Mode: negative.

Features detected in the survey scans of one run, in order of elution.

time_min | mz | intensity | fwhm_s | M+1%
11.41 | 475.789 | 8.1e0 | 9 | -
11.43 | 496.708 | 1.8e1 | 19 | -
11.43 | 136.888 | 1.3e1 | 6 | -
11.43 | 264.811 | 1.3e1 | 8 | -
11.43 | 146.924 | 9.8e0 | 8 | -
11.46 | 240.855 | 2.6e1 | 35 | -
11.46 | 316.857 | 9.7e0 | 9 | -
11.46 | 257.831 | 8.1e0 | 6 | -
11.46 | 181.888 | 5.1e0 | 8 | -
11.48 | 418.783 | 2.2e1 | 11 | -
11.48 | 134.888 | 1.0e1 | 16 | -
11.50 | 175.859 | 8.3e0 | 20 | -
11.51 | 145.892 | 1.9e1 | 20 | -
11.51 | 322.738 | 1.8e1 | 9 | -
11.51 | 104.926 | 1.5e1 | 33 | -
11.51 | 299.779 | 1.3e1 | 8 | -
11.51 | 317.741 | 1.3e1 | 7 | -
11.51 | 607.648 | 1.2e1 | 6 | -
11.51 | 245.801 | 1.2e1 | 6 | -
11.51 | 241.854 | 1.2e1 | 4 | -
11.53 | 240.859 | 3.0e1 | 9 | -
11.53 | 305.771 | 2.4e1 | 13 | -
11.53 | 148.897 | 1.7e1 | 19 | -
11.53 | 214.827 | 1.5e1 | 10 | -
11.55 | 142.888 | 1.9e1 | 12 | -
11.55 | 244.851 | 1.9e1 | 29 | -
11.55 | 201.881 | 1.4e1 | 16 | -
11.55 | 180.933 | 9.1e0 | 7 | -
11.56 | 242.849 | 2.7e1 | 8 | -
11.56 | 307.775 | 2.1e1 | 10 | -
11.56 | 166.883 | 2.1e1 | 12 | -
11.56 | 259.814 | 1.9e1 | 13 | -
11.56 | 297.138 | 1.2e1 | 6 | -
11.56 | 134.886 | 1.0e1 | 6 | -
11.58 | 140.895 | 2.2e1 | 26 | -
11.58 | 410.732 | 1.1e1 | 12 | -
11.60 | 144.888 | 2.7e1 | 6 | -
11.60 | 429.782 | 2.6e1 | 11 | -
11.60 | 304.772 | 2.1e1 | 12 | -
11.60 | 297.143 | 1.6e1 | 10 | -
11.60 | 163.883 | 1.2e1 | 31 | -
11.60 | 182.929 | 6.8e0 | 10 | -
11.60 | 239.855 | 6.2e0 | 5 | -
11.61 | 306.775 | 2.0e1 | 7 | -
11.61 | 118.922 | 1.5e1 | 24 | -
11.61 | 101.928 | 1.3e1 | 11 | -
11.61 | 314.756 | 1.1e1 | 6 | -
11.61 | 189.843 | 8.1e0 | 6 | -
11.63 | 142.886 | 1.9e1 | 8 | -
11.63 | 318.746 | 1.7e1 | 12 | -
11.63 | 420.778 | 1.2e1 | 10 | -
11.63 | 148.893 | 1.1e1 | 13 | -
11.63 | 386.732 | 9.1e0 | 10 | -
11.63 | 346.817 | 8.1e0 | 10 | -
11.63 | 532.702 | 8.1e0 | 12 | -
11.63 | 442.717 | 5.1e0 | 7 | -
11.65 | 252.845 | 1.2e1 | 8 | -
11.65 | 160.928 | 9.1e0 | 10 | -
11.65 | 120.884 | 7.1e0 | 11 | -
11.67 | 201.886 | 2.1e1 | 35 | -
11.67 | 316.853 | 1.8e1 | 7 | -
11.67 | 457.784 | 1.7e1 | 11 | -
11.67 | 312.776 | 1.2e1 | 7 | -
11.67 | 158.932 | 1.2e1 | 7 | -
11.67 | 187.881 | 1.2e1 | 12 | -
11.67 | 123.963 | 1.1e1 | 13 | -
11.67 | 234.861 | 1.1e1 | 14 | -
11.68 | 204.880 | 1.6e1 | 6 | -
11.68 | 319.742 | 1.2e1 | 6 | -
11.68 | 337.193 | 1.1e1 | 9 | -
11.68 | 178.840 | 1.1e1 | 5 | -
11.70 | 305.765 | 1.8e1 | 10 | -
11.70 | 124.962 | 5.1e0 | 8 | -
11.70 | 470.670 | 4.1e0 | 5 | -
11.73 | 306.767 | 2.6e1 | 7 | -
11.73 | 258.815 | 1.6e1 | 13 | -
11.73 | 592.594 | 6.4e0 | 9 | -
11.75 | 143.891 | 2.6e1 | 33 | -
11.75 | 529.716 | 1.3e1 | 10 | -
11.77 | 217.816 | 9.4e0 | 9 | -
11.77 | 417.733 | 7.1e0 | 11 | -
11.78 | 174.890 | 1.8e1 | 22 | -
11.78 | 167.964 | 9.1e0 | 21 | -
11.78 | 309.774 | 7.0e0 | 9 | -
11.78 | 1038.363 | 4.1e0 | 10 | -
11.78 | 399.799 | 4.1e0 | 11 | -
11.80 | 146.889 | 2.6e1 | 8 | -
11.80 | 240.858 | 2.1e1 | 10 | -
11.80 | 296.781 | 1.5e1 | 5 | -
11.80 | 321.752 | 1.0e1 | 6 | -
11.82 | 190.882 | 1.8e1 | 6 | -
11.82 | 118.922 | 1.6e1 | 9 | -
11.82 | 307.769 | 1.4e1 | 10 | -
11.82 | 158.934 | 9.1e0 | 9 | -
11.82 | 114.931 | 7.6e0 | 9 | -
11.82 | 606.648 | 7.4e0 | 10 | -
11.84 | 318.751 | 1.3e1 | 6 | -
11.84 | 134.890 | 1.3e1 | 13 | -
11.84 | 638.662 | 1.2e1 | 7 | -
11.84 | 560.638 | 1.0e1 | 6 | -
11.84 | 787.470 | 6.1e0 | 6 | -
11.85 | 180.935 | 1.1e1 | 12 | -
11.85 | 629.628 | 7.1e0 | 8 | -
11.85 | 314.852 | 7.1e0 | 15 | -
11.87 | 206.861 | 1.3e1 | 10 | -
11.87 | 166.887 | 1.0e1 | 6 | -
11.87 | 301.780 | 1.0e1 | 13 | -
11.89 | 145.892 | 1.9e1 | 45 | -
11.90 | 219.821 | 1.2e1 | 5 | -
11.90 | 234.814 | 5.1e0 | 5 | -
11.92 | 342.841 | 2.3e1 | 24 | -
11.92 | 201.890 | 1.4e1 | 7 | -
11.92 | 590.609 | 1.0e1 | 10 | -
11.92 | 296.854 | 7.1e0 | 9 | -
11.92 | 173.888 | 7.1e0 | 9 | -
11.92 | 124.960 | 6.1e0 | 8 | -
11.94 | 146.924 | 1.7e1 | 8 | -
11.94 | 238.859 | 1.3e1 | 7 | -
11.94 | 324.736 | 8.7e0 | 8 | -
11.94 | 237.866 | 8.1e0 | 9 | -
11.94 | 328.782 | 8.1e0 | 4 | -
11.94 | 208.866 | 7.6e0 | 8 | -
11.94 | 252.846 | 7.3e0 | 11 | -
11.95 | 256.816 | 1.3e1 | 9 | -
11.97 | 101.961 | 1.4e1 | 6 | -
11.97 | 163.883 | 1.2e1 | 4 | -
11.97 | 192.879 | 9.7e0 | 9 | -
11.97 | 186.922 | 8.4e0 | 8 | -
11.99 | 306.769 | 2.1e1 | 12 | -
11.99 | 488.768 | 1.1e1 | 13 | -
11.99 | 690.546 | 6.1e0 | 11 | -
11.99 | 463.738 | 6.1e0 | 6 | -
12.01 | 485.271 | 1.8e1 | 10 | -
12.01 | 102.962 | 1.8e1 | 17 | -
12.01 | 114.930 | 1.1e1 | 10 | -
12.01 | 309.775 | 9.2e0 | 8 | -
12.01 | 167.964 | 9.1e0 | 21 | -
12.02 | 304.773 | 2.1e1 | 7 | -
12.02 | 183.008 | 9.6e0 | 14 | -
12.04 | 206.868 | 1.7e1 | 8 | -
12.04 | 554.644 | 8.1e0 | 14 | -
12.06 | 244.848 | 2.3e1 | 10 | -
12.06 | 360.716 | 1.1e1 | 12 | -
12.06 | 221.849 | 6.1e0 | 6 | -
12.06 | 142.937 | 5.1e0 | 10 | -
12.07 | 204.878 | 1.5e1 | 8 | -
12.09 | 568.676 | 9.5e0 | 10 | -
12.11 | 427.785 | 7.1e0 | 11 | -
12.12 | 322.730 | 1.2e1 | 10 | -
12.12 | 419.803 | 5.1e0 | 7 | -
12.14 | 117.923 | 2.4e1 | 41 | -
12.14 | 238.858 | 1.6e1 | 5 | -
12.14 | 418.766 | 1.6e1 | 8 | -
12.14 | 254.834 | 1.1e1 | 9 | -
12.14 | 319.749 | 1.0e1 | 5 | -
12.14 | 236.865 | 9.8e0 | 8 | -
12.14 | 104.922 | 9.1e0 | 7 | -
12.16 | 308.778 | 2.1e1 | 7 | -
12.16 | 318.743 | 1.6e1 | 7 | -
12.16 | 206.864 | 1.5e1 | 7 | -
12.16 | 199.841 | 1.4e1 | 9 | -
12.16 | 142.889 | 1.3e1 | 13 | -
12.16 | 640.669 | 8.1e0 | 8 | -
12.18 | 270.854 | 2.5e1 | 11 | -
12.18 | 192.919 | 1.3e1 | 13 | -
12.18 | 134.885 | 1.0e1 | 20 | -
12.19 | 167.967 | 9.1e0 | 23 | -
12.21 | 140.895 | 1.7e1 | 16 | -
12.21 | 311.160 | 1.5e1 | 27 | -
12.21 | 166.887 | 1.1e1 | 10 | -
12.21 | 180.932 | 7.6e0 | 8 | -
12.21 | 635.580 | 5.1e0 | 7 | -
12.23 | 198.889 | 1.6e1 | 12 | -
12.23 | 101.928 | 8.2e0 | 8 | -
12.23 | 669.564 | 6.1e0 | 8 | -
12.23 | 447.795 | 6.1e0 | 8 | -
12.24 | 309.170 | 7.4e0 | 7 | -
12.26 | 244.852 | 1.7e1 | 7 | -
12.26 | 401.793 | 1.2e1 | 10 | -
12.28 | 340.850 | 3.0e1 | 13 | -
12.28 | 328.766 | 9.1e0 | 8 | -
12.28 | 542.688 | 8.1e0 | 8 | -
12.29 | 174.891 | 2.2e1 | 23 | -
12.29 | 222.820 | 9.9e0 | 15 | -
12.29 | 366.751 | 9.5e0 | 8 | -
12.31 | 114.934 | 1.0e1 | 4 | -
12.31 | 224.816 | 8.1e0 | 10 | -
12.33 | 261.805 | 1.2e1 | 8 | -
12.35 | 294.793 | 9.2e0 | 7 | -
12.36 | 300.786 | 1.8e1 | 9 | -
12.36 | 316.856 | 1.5e1 | 10 | -
12.36 | 216.824 | 1.3e1 | 7 | -
12.36 | 559.665 | 9.1e0 | 7 | -
12.38 | 512.689 | 6.1e0 | 12 | -
12.40 | 146.921 | 1.8e1 | 14 | -
12.40 | 140.893 | 1.8e1 | 11 | -
12.40 | 160.932 | 1.1e1 | 6 | -
12.41 | 204.876 | 1.9e1 | 11 | -
12.41 | 187.882 | 1.2e1 | 14 | -
12.41 | 180.934 | 9.1e0 | 9 | -
12.43 | 190.882 | 1.6e1 | 7 | -
12.43 | 208.859 | 1.5e1 | 9 | -
12.43 | 102.962 | 1.4e1 | 12 | -
12.43 | 123.961 | 1.1e1 | 8 | -
12.43 | 317.747 | 8.1e0 | 9 | -
12.43 | 118.893 | 7.1e0 | 14 | -
12.43 | 912.401 | 6.9e0 | 9 | -
12.45 | 492.737 | 1.7e1 | 9 | -
12.45 | 643.615 | 1.0e1 | 11 | -
12.45 | 129.927 | 1.0e1 | 15 | -
12.46 | 304.774 | 1.8e1 | 11 | -
12.46 | 180.863 | 1.4e1 | 6 | -
12.46 | 124.961 | 6.1e0 | 21 | -
12.48 | 246.848 | 1.7e1 | 8 | -
12.48 | 192.883 | 1.2e1 | 7 | -
12.48 | 182.933 | 1.1e1 | 6 | -
12.48 | 482.714 | 9.1e0 | 6 | -
12.48 | 594.697 | 6.6e0 | 12 | -
12.52 | 101.964 | 2.2e1 | 29 | -
12.52 | 243.854 | 1.8e1 | 15 | -
12.52 | 346.825 | 1.4e1 | 12 | -
12.52 | 296.858 | 8.1e0 | 9 | -
12.52 | 573.685 | 5.2e0 | 10 | -
12.52 | 277.205 | 4.1e0 | 8 | -
12.53 | 401.792 | 1.5e1 | 10 | -
12.53 | 123.965 | 1.0e1 | 13 | -
12.55 | 270.857 | 3.0e1 | 20 | -
12.55 | 176.853 | 1.9e1 | 18 | -
12.55 | 188.877 | 1.3e1 | 13 | -
12.55 | 165.895 | 8.1e0 | 15 | -
12.57 | 529.686 | 1.8e1 | 9 | -
12.57 | 158.928 | 1.4e1 | 6 | -
12.57 | 237.868 | 1.2e1 | 4 | -
12.57 | 254.837 | 9.1e0 | 12 | -
12.58 | 136.886 | 1.3e1 | 16 | -
12.58 | 268.866 | 8.1e0 | 8 | -
12.58 | 651.632 | 8.1e0 | 9 | -
12.58 | 321.746 | 7.1e0 | 9 | -
12.60 | 137.003 | 2.2e1 | 63 | -
12.60 | 488.779 | 1.4e1 | 10 | -
12.60 | 145.895 | 1.1e1 | 12 | -
12.60 | 245.808 | 8.1e0 | 11 | -
12.62 | 118.921 | 1.9e1 | 14 | -
12.62 | 261.807 | 1.2e1 | 10 | -
12.62 | 640.687 | 1.0e1 | 9 | -
12.62 | 176.891 | 9.5e0 | 11 | -
12.62 | 113.922 | 6.1e0 | 10 | -
12.63 | 265.138 | 1.1e1 | 9 | -
12.63 | 206.876 | 1.1e1 | 9 | -
12.63 | 612.604 | 6.6e0 | 10 | -
12.65 | 140.895 | 1.6e1 | 18 | -
12.65 | 457.781 | 1.0e1 | 15 | -
12.65 | 717.539 | 4.1e0 | 9 | -
12.67 | 104.925 | 1.2e1 | 8 | -
12.69 | 163.881 | 1.7e1 | 7 | -
12.69 | 198.892 | 1.6e1 | 7 | -
12.69 | 112.980 | 1.5e1 | 10 | -
12.69 | 418.771 | 1.2e1 | 13 | -
12.69 | 206.870 | 1.2e1 | 9 | -
12.69 | 134.889 | 1.2e1 | 18 | -
12.70 | 114.930 | 1.1e1 | 17 | -
12.70 | 148.890 | 9.1e0 | 11 | -
12.70 | 180.937 | 9.1e0 | 7 | -
12.70 | 446.763 | 8.1e0 | 10 | -
12.70 | 127.923 | 7.1e0 | 7 | -
12.72 | 240.859 | 2.1e1 | 10 | -
12.74 | 238.861 | 1.4e1 | 13 | -
12.74 | 316.858 | 1.4e1 | 6 | -
12.74 | 102.962 | 1.3e1 | 7 | -
12.74 | 236.858 | 1.0e1 | 5 | -
12.75 | 144.920 | 1.7e1 | 8 | -
12.75 | 167.963 | 1.2e1 | 8 | -
12.75 | 189.846 | 1.0e1 | 7 | -
12.75 | 188.882 | 1.0e1 | 21 | -
12.77 | 201.884 | 2.2e1 | 33 | -
12.77 | 429.792 | 2.1e1 | 6 | -
12.77 | 190.882 | 1.8e1 | 8 | -
12.77 | 204.877 | 1.4e1 | 8 | -
12.79 | 144.888 | 2.8e1 | 14 | -
12.79 | 261.809 | 8.1e0 | 9 | -
12.79 | 259.801 | 7.6e0 | 14 | -
12.79 | 459.767 | 6.1e0 | 12 | -
12.80 | 176.848 | 2.4e1 | 9 | -
12.80 | 102.956 | 2.2e1 | 3 | -
12.80 | 143.894 | 2.2e1 | 12 | -
12.80 | 134.887 | 1.0e1 | 8 | -
12.80 | 145.890 | 1.0e1 | 9 | -
12.80 | 300.861 | 9.6e0 | 4 | -
12.82 | 101.929 | 1.4e1 | 26 | -
12.82 | 264.816 | 1.2e1 | 9 | -
12.82 | 604.624 | 6.1e0 | 6 | -
12.84 | 190.879 | 2.2e1 | 16 | -
12.84 | 250.855 | 1.1e1 | 12 | -
12.86 | 270.861 | 2.1e1 | 5 | -
12.86 | 487.269 | 1.2e1 | 7 | -
12.86 | 566.695 | 1.0e1 | 6 | -
12.87 | 117.924 | 2.7e1 | 17 | -
12.87 | 700.564 | 5.1e0 | 6 | -
12.87 | 338.839 | 4.1e0 | 6 | -
12.89 | 198.890 | 1.8e1 | 24 | -
12.89 | 484.698 | 1.2e1 | 10 | -
12.89 | 184.889 | 1.1e1 | 13 | -
12.89 | 596.656 | 1.0e1 | 9 | -
12.89 | 353.185 | 6.1e0 | 16 | -
12.91 | 340.848 | 2.6e1 | 8 | -
12.91 | 189.881 | 8.1e0 | 7 | -
12.91 | 303.774 | 7.1e0 | 6 | -
12.92 | 564.701 | 1.2e1 | 5 | -
12.92 | 118.923 | 1.2e1 | 9 | -
12.92 | 673.572 | 6.1e0 | 10 | -
12.94 | 344.837 | 2.7e1 | 12 | -
12.94 | 148.895 | 1.6e1 | 7 | -
12.94 | 136.883 | 1.2e1 | 12 | -
12.94 | 457.777 | 1.1e1 | 12 | -
12.94 | 199.846 | 7.7e0 | 8 | -
12.96 | 429.787 | 2.4e1 | 14 | -
12.96 | 220.821 | 1.4e1 | 10 | -
12.96 | 192.886 | 8.1e0 | 9 | -
12.97 | 102.962 | 2.0e1 | 10 | -
12.97 | 112.984 | 1.4e1 | 13 | -
12.97 | 234.863 | 1.0e1 | 22 | -
12.97 | 178.841 | 9.1e0 | 10 | -
12.99 | 137.005 | 2.0e1 | 27 | -
12.99 | 167.967 | 1.1e1 | 8 | -
12.99 | 160.928 | 9.4e0 | 12 | -
12.99 | 651.614 | 6.1e0 | 6 | -
13.01 | 187.885 | 1.5e1 | 4 | -
13.01 | 134.889 | 9.1e0 | 5 | -
13.01 | 167.867 | 7.7e0 | 7 | -
13.03 | 488.763 | 1.3e1 | 11 | -
13.04 | 270.853 | 1.8e1 | 7 | -
13.04 | 322.752 | 1.4e1 | 10 | -
13.04 | 259.817 | 7.7e0 | 8 | -
13.06 | 300.862 | 1.2e1 | 12 | -
13.06 | 124.963 | 6.1e0 | 8 | -
13.08 | 180.931 | 1.3e1 | 11 | -
13.09 | 145.890 | 1.3e1 | 10 | -
13.11 | 190.883 | 1.9e1 | 24 | -
13.11 | 206.865 | 1.3e1 | 6 | -
13.11 | 158.931 | 1.3e1 | 7 | -
13.11 | 160.928 | 1.2e1 | 16 | -
13.11 | 189.877 | 1.0e1 | 7 | -
13.11 | 127.924 | 9.1e0 | 13 | -
13.11 | 181.889 | 4.4e0 | 6 | -
13.13 | 250.856 | 1.2e1 | 9 | -
13.13 | 188.874 | 9.8e0 | 9 | -
13.14 | 431.776 | 9.0e0 | 9 | -
13.14 | 138.886 | 8.1e0 | 16 | -
13.14 | 526.682 | 6.1e0 | 6 | -
13.16 | 182.928 | 8.8e0 | 18 | -
13.16 | 636.685 | 7.1e0 | 8 | -
13.18 | 201.883 | 2.5e1 | 14 | -
13.18 | 134.885 | 1.2e1 | 19 | -
13.18 | 319.742 | 1.0e1 | 10 | -
13.18 | 245.805 | 7.1e0 | 18 | -
13.18 | 129.930 | 7.1e0 | 15 | -
13.20 | 311.150 | 2.1e1 | 6 | -
13.20 | 189.842 | 6.1e0 | 9 | -
13.21 | 101.928 | 1.7e1 | 5 | -
13.21 | 144.917 | 1.3e1 | 17 | -
13.21 | 174.888 | 1.3e1 | 6 | -
13.21 | 175.858 | 6.1e0 | 9 | -
13.23 | 180.938 | 1.5e1 | 8 | -
13.23 | 318.736 | 1.0e1 | 13 | -
13.23 | 183.000 | 7.1e0 | 8 | -
13.23 | 126.897 | 4.1e0 | 9 | -
13.25 | 204.883 | 1.5e1 | 7 | -
13.26 | 102.959 | 1.6e1 | 7 | -
13.26 | 242.895 | 1.5e1 | 6 | -
13.26 | 136.887 | 7.1e0 | 18 | -
13.26 | 1014.363 | 4.1e0 | 11 | -
13.28 | 340.851 | 2.7e1 | 9 | -
13.28 | 144.914 | 1.9e1 | 15 | -
13.28 | 260.814 | 1.6e1 | 6 | -
13.28 | 310.168 | 1.3e1 | 12 | -
13.28 | 494.699 | 7.1e0 | 8 | -
13.28 | 356.736 | 7.1e0 | 6 | -
13.28 | 636.706 | 6.1e0 | 6 | -
13.30 | 118.920 | 1.7e1 | 14 | -
13.31 | 238.860 | 1.7e1 | 17 | -
13.31 | 206.873 | 1.0e1 | 6 | -
13.31 | 713.158 | 8.1e0 | 6 | -
13.33 | 264.813 | 1.4e1 | 10 | -
13.33 | 167.965 | 1.0e1 | 10 | -
13.33 | 208.862 | 9.1e0 | 11 | -
13.35 | 311.161 | 2.1e1 | 9 | -
13.35 | 180.935 | 1.1e1 | 29 | -
13.35 | 188.877 | 9.1e0 | 22 | -
13.37 | 488.780 | 1.5e1 | 8 | -
13.37 | 529.690 | 1.1e1 | 15 | -
13.37 | 189.842 | 9.1e0 | 4 | -
13.37 | 182.885 | 4.1e0 | 9 | -
13.38 | 340.847 | 2.9e1 | 19 | -
13.38 | 457.778 | 9.1e0 | 11 | -
13.38 | 169.871 | 6.1e0 | 10 | -
13.38 | 245.809 | 5.1e0 | 7 | -
13.40 | 182.931 | 9.1e0 | 15 | -
13.42 | 420.770 | 8.1e0 | 13 | -
13.43 | 204.879 | 1.9e1 | 28 | -
13.43 | 174.895 | 1.6e1 | 7 | -
